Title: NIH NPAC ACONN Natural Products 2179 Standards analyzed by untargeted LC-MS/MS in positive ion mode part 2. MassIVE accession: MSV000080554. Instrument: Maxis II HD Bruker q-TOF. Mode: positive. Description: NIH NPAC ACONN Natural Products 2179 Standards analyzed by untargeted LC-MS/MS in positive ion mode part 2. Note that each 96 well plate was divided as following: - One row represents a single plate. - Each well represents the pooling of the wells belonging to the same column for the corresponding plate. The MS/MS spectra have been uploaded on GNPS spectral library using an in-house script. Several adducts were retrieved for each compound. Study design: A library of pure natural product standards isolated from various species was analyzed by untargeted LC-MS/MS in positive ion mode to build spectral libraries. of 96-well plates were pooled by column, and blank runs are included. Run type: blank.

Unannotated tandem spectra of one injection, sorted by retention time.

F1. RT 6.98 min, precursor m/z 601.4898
<peaks>
179.000,0.11
180.981,0.12
182.997,0.04
194.997,0.11
196.977,0.04
197.011,0.33
198.012,0.07
198.992,0.17
210.992,0.05
213.005,0.34
214.005,0.07
214.985,0.20
217.002,0.12
229.001,0.38
230.001,0.05
231.017,0.13
232.996,0.16
247.012,0.30
248.012,0.05
267.088,0.11
281.107,0.07
601.490,1.00
</peaks>

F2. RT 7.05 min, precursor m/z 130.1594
<peaks>
86.936,0.06
116.969,0.07
118.968,0.12
130.157,1.00
</peaks>

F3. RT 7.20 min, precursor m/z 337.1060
<peaks>
193.085,0.05
219.106,0.06
273.048,0.04
319.309,0.06
337.104,1.00
</peaks>

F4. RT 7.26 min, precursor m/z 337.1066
<peaks>
105.033,0.17
139.119,0.06
153.996,0.13
269.194,0.09
277.213,0.10
337.106,1.00
</peaks>

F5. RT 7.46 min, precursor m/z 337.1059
<peaks>
122.934,0.04
124.940,0.10
158.096,0.06
162.996,0.04
221.121,0.10
221.883,0.07
321.316,0.05
337.108,1.00
</peaks>

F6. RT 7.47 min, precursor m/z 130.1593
<peaks>
72.498,0.05
130.160,1.00
</peaks>

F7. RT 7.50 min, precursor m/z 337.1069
<peaks>
91.050,0.03
95.085,0.19
151.151,0.07
182.943,0.03
199.024,0.06
268.994,0.11
278.254,0.06
319.304,0.10
322.150,0.07
337.106,1.00
</peaks>

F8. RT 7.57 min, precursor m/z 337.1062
<peaks>
233.003,0.09
258.093,0.14
258.964,0.07
319.081,0.05
337.104,1.00
</peaks>

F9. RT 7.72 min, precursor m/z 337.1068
<peaks>
93.069,0.08
99.046,0.12
105.034,0.09
158.007,0.09
225.152,0.07
254.977,0.08
262.152,0.07
278.146,0.06
337.105,1.00
</peaks>

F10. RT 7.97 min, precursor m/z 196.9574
<peaks>
78.995,0.08
79.018,0.12
96.995,0.10
115.003,0.09
120.945,0.15
134.959,1.00
137.045,0.12
138.989,0.12
140.074,0.14
146.025,0.20
149.090,0.10
150.951,0.20
152.108,0.14
152.965,0.41
153.936,0.10
154.971,0.13
166.972,0.09
168.928,0.14
168.962,0.14
174.980,0.13
176.985,0.16
184.930,0.12
</peaks>

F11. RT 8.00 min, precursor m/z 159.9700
<peaks>
71.929,0.27
72.937,0.39
84.957,0.11
90.947,0.56
90.973,0.09
91.951,0.18
92.020,0.04
100.944,0.19
101.943,0.09
108.959,1.00
108.996,0.09
113.964,0.29
118.942,0.09
125.003,0.10
125.961,0.28
131.956,0.10
131.975,0.20
133.007,0.10
133.971,0.08
135.933,0.13
141.961,0.12
147.938,0.08
</peaks>

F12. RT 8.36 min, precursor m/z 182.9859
<peaks>
70.958,0.20
72.937,0.74
84.946,0.11
90.948,0.68
97.968,0.94
100.943,0.25
108.958,0.46
113.901,0.10
113.966,0.87
115.982,0.13
126.971,0.10
128.935,0.12
131.973,1.00
136.943,0.22
136.958,0.24
139.044,0.09
141.958,0.52
142.902,0.10
149.947,0.10
154.963,0.30
159.970,0.65
160.915,0.11
</peaks>

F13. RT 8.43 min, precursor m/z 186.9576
<peaks>
72.937,0.77
90.948,1.00
100.947,0.21
107.945,0.18
108.912,0.11
108.958,0.16
113.965,0.24
118.943,0.68
119.968,0.14
125.003,0.23
125.963,0.13
128.063,0.11
128.950,0.10
131.970,0.15
135.946,0.41
136.954,0.48
143.013,0.14
144.924,0.10
148.977,0.12
159.007,0.14
163.941,0.24
181.944,0.35
</peaks>
